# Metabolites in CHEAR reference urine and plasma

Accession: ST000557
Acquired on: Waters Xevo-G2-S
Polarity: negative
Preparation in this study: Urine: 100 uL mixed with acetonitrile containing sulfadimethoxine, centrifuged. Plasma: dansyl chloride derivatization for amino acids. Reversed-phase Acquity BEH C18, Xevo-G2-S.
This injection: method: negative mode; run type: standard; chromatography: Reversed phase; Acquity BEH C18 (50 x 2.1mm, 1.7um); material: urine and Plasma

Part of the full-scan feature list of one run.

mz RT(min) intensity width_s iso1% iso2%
493.027 4.66 1.5e3 9 - -
435.002 4.68 3.1e3 18 - -
153.865 4.68 2.6e3 8 - -
547.004 4.68 2.2e3 13 - -
252.986 4.68 2.2e3 24 - -
525.015 4.68 2.1e3 9 - -
463.007 4.68 1.8e3 18 - -
420.990 4.68 1.8e3 7 - -
170.987 4.68 1.8e3 36 - -
397.012 4.68 1.6e3 10 - -
230.979 4.68 1.6e3 16 - -
302.981 4.68 1.6e3 5 - -
232.985 4.68 1.4e3 10 - -
144.923 4.69 2.3e3 52 - -
220.986 4.69 2.2e3 16 - -
312.995 4.69 2.1e3 16 - -
145.933 4.69 2.0e3 8 - -
499.009 4.69 1.7e3 9 - -
511.019 4.69 1.7e3 8 - -
551.024 4.69 1.7e3 10 - -
468.994 4.69 1.6e3 16 - -
379.012 4.69 1.6e3 12 - -
226.991 4.69 1.6e3 7 - -
278.982 4.69 1.6e3 12 - -
456.987 4.69 1.5e3 24 - -
256.981 4.69 1.5e3 10 - -
477.009 4.69 1.4e3 13 - -
451.002 4.71 2.9e3 16 - -
505.006 4.71 2.8e3 9 - -
348.991 4.71 2.5e3 33 - -
246.998 4.71 2.5e3 13 - -
286.997 4.71 2.4e3 12 - -
444.995 4.71 2.1e3 40 - -
429.000 4.71 2.0e3 14 - -
492.999 4.71 2.0e3 14 - -
497.011 4.71 1.9e3 7 - -
579.003 4.71 1.7e3 11 - -
353.014 4.71 1.6e3 19 - -
625.032 4.71 1.5e3 11 - -
555.015 4.71 1.4e3 6 - -
